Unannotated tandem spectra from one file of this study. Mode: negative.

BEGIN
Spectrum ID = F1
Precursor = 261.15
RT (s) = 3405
             m/z    интенсивность
=================================
          243.14             1.00
          245.19             0.02
          215.15             0.02
          216.89             0.02
          199.12             0.01
END

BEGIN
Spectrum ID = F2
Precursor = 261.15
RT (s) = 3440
             m/z    интенсивность
=================================
          243.14             1.00
          216.89             0.02
          245.23             0.01
          225.05             0.01
END

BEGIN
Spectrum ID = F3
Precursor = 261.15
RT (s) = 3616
             m/z    интенсивность
=================================
          243.14             1.00
          245.12             0.04
END

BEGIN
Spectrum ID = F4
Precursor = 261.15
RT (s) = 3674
             m/z    интенсивность
=================================
          243.14             1.00
          245.17             0.03
END

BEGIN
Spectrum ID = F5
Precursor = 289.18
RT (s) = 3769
             m/z    интенсивность
=================================
          271.16             1.00
          245.11             0.02
          273.15             0.02
          227.05             0.01
END

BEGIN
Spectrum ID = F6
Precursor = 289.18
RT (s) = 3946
             m/z    интенсивность
=================================
          271.18             1.00
          273.19             0.02
END

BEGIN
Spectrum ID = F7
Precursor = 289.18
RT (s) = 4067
             m/z    интенсивность
=================================
          271.18             1.00
          273.16             0.03
END

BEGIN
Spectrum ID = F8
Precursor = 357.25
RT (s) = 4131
             m/z    интенсивность
=================================
          339.24             1.00
          341.31             0.14
          323.37             0.07
          321.43             0.05
          311.18             0.04
          299.13             0.04
          295.31             0.04
          313.60             0.04
          271.31             0.03
          215.15             0.03
          283.30             0.02
          348.77             0.02
          297.29             0.02
          327.30             0.02
          287.47             0.01
          325.15             0.01
          185.10             0.01
END

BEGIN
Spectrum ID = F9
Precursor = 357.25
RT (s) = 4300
             m/z    интенсивность
=================================
          339.25             1.00
          341.32             0.15
          323.43             0.09
          311.24             0.03
          299.35             0.03
          313.22             0.03
          285.36             0.02
          243.30             0.02
          187.20             0.02
          215.13             0.02
          273.12             0.02
          271.24             0.01
          315.36             0.01
          325.21             0.01
          321.14             0.01
          297.29             0.01
          227.31             0.01
          199.34             0.01
END

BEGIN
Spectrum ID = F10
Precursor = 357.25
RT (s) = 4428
             m/z    интенсивность
=================================
          339.24             1.00
          341.35             0.14
          313.29             0.12
          323.29             0.08
          271.09             0.05
          285.29             0.04
          297.25             0.04
          294.98             0.03
          311.21             0.02
          243.05             0.02
          287.10             0.02
          229.22             0.02
          214.96             0.02
          129.01             0.02
          321.33             0.01
          199.23             0.01
          231.14             0.01
          187.14             0.01
END

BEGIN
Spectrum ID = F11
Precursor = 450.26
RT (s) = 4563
             m/z    интенсивность
=================================
          253.22             1.00
          214.01             0.02
          414.29             0.01
END

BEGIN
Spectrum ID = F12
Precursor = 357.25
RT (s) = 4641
             m/z    интенсивность
=================================
          339.24             1.00
          341.27             0.24
          323.42             0.08
          299.24             0.06
          313.14             0.03
          285.21             0.03
          187.08             0.02
          257.28             0.02
          269.19             0.02
          229.12             0.02
          297.47             0.02
          321.31             0.02
          271.09             0.02
          295.17             0.02
          215.19             0.02
          227.14             0.01
          255.28             0.01
          199.12             0.01
END

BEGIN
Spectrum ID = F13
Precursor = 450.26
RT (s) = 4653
             m/z    интенсивность
=================================
          253.22             1.00
          196.10             0.02
          214.12             0.01
END

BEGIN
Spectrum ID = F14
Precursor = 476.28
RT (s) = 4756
             m/z    интенсивность
=================================
          279.24             1.00
          214.12             0.01
END

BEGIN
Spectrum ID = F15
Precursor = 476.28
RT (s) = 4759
             m/z    интенсивность
=================================
          279.23             1.00
          214.10             0.02
END

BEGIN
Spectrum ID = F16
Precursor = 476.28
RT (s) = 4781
             m/z    интенсивность
=================================
          279.27             1.00
          214.14             0.02
END

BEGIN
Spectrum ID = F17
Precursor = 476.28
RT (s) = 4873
             m/z    интенсивность
=================================
          279.22             1.00
          196.06             0.02
END

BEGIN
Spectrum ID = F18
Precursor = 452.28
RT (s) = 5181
             m/z    интенсивность
=================================
          255.22             1.00
          195.97             0.02
          214.08             0.02
END

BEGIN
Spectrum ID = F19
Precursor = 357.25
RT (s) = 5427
             m/z    интенсивность
=================================
          339.25             1.00
          341.33             0.20
          285.17             0.11
          323.30             0.11
          299.19             0.10
          243.20             0.06
          229.10             0.06
          315.36             0.06
          297.34             0.05
          257.07             0.04
          311.22             0.04
          230.99             0.04
          215.05             0.03
          184.88             0.03
          173.07             0.03
          201.19             0.03
          187.05             0.03
          171.05             0.03
END

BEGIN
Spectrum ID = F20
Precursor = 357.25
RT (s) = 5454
             m/z    интенсивность
=================================
          339.24             1.00
          341.29             0.25
          323.40             0.08
          285.33             0.08
          299.26             0.06
          257.03             0.05
          297.36             0.04
          271.14             0.04
          243.28             0.04
          315.23             0.04
          201.05             0.03
          213.27             0.03
          227.18             0.03
          229.03             0.03
          173.05             0.03
          321.34             0.03
          311.34             0.03
          259.21             0.02
END

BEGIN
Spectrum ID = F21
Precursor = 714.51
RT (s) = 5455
             m/z    интенсивность
=================================
          279.23             1.00
          255.30             0.31
          452.34             0.07
          476.47             0.06
          696.16             0.05
          467.63             0.05
          434.20             0.05
          416.30             0.04
          417.30             0.03
          394.50             0.03
          437.68             0.03
          697.98             0.03
          432.42             0.03
          569.05             0.03
          422.29             0.02
          586.38             0.02
          696.96             0.02
          261.22             0.02
END

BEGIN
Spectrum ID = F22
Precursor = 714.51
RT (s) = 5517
             m/z    интенсивность
=================================
          279.23             1.00
          255.21             0.30
          452.47             0.18
          696.21             0.06
          697.02             0.05
          562.54             0.04
          670.69             0.03
          466.54             0.03
          445.19             0.03
          390.56             0.02
          345.53             0.02
          433.44             0.02
          282.15             0.02
          627.79             0.02
          461.22             0.02
          678.52             0.01
          474.61             0.01
          296.32             0.01
END

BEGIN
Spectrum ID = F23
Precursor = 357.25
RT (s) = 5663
             m/z    интенсивность
=================================
          339.25             1.00
          341.28             0.19
          215.22             0.08
          285.38             0.07
          315.38             0.07
          323.26             0.06
          229.18             0.06
          299.24             0.05
          297.42             0.04
          257.17             0.04
          271.21             0.03
          243.25             0.03
          201.03             0.03
          213.17             0.03
          313.15             0.03
          171.06             0.03
          227.10             0.02
          187.20             0.02
END

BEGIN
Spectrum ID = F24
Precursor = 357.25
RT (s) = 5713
             m/z    интенсивность
=================================
          339.24             1.00
          341.35             0.33
          271.13             0.07
          315.23             0.06
          299.02             0.06
          257.16             0.05
          285.28             0.05
          243.30             0.05
          323.24             0.04
          241.22             0.04
          313.07             0.04
          201.05             0.04
          215.21             0.03
          245.10             0.03
          297.34             0.02
          321.36             0.02
          259.26             0.02
          213.18             0.02
END

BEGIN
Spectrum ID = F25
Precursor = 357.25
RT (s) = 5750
             m/z    интенсивность
=================================
          339.26             1.00
          341.22             0.18
          299.28             0.07
          285.25             0.05
          271.32             0.05
          297.32             0.04
          243.20             0.04
          263.43             0.04
          215.24             0.03
          269.20             0.03
          323.40             0.03
          229.27             0.03
          245.24             0.03
          313.21             0.03
          301.27             0.02
          321.29             0.02
          315.31             0.02
          287.17             0.02
END

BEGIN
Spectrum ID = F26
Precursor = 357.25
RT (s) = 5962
             m/z    интенсивность
=================================
          339.26             1.00
          341.25             0.13
          299.38             0.06
          323.44             0.06
          297.24             0.04
          315.18             0.04
          263.35             0.04
          257.17             0.04
          271.25             0.04
          313.15             0.03
          199.19             0.03
          215.05             0.02
          321.37             0.02
          259.01             0.02
          255.14             0.02
          269.25             0.02
          283.27             0.02
          227.38             0.02
END

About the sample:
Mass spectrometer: LTQ-FT
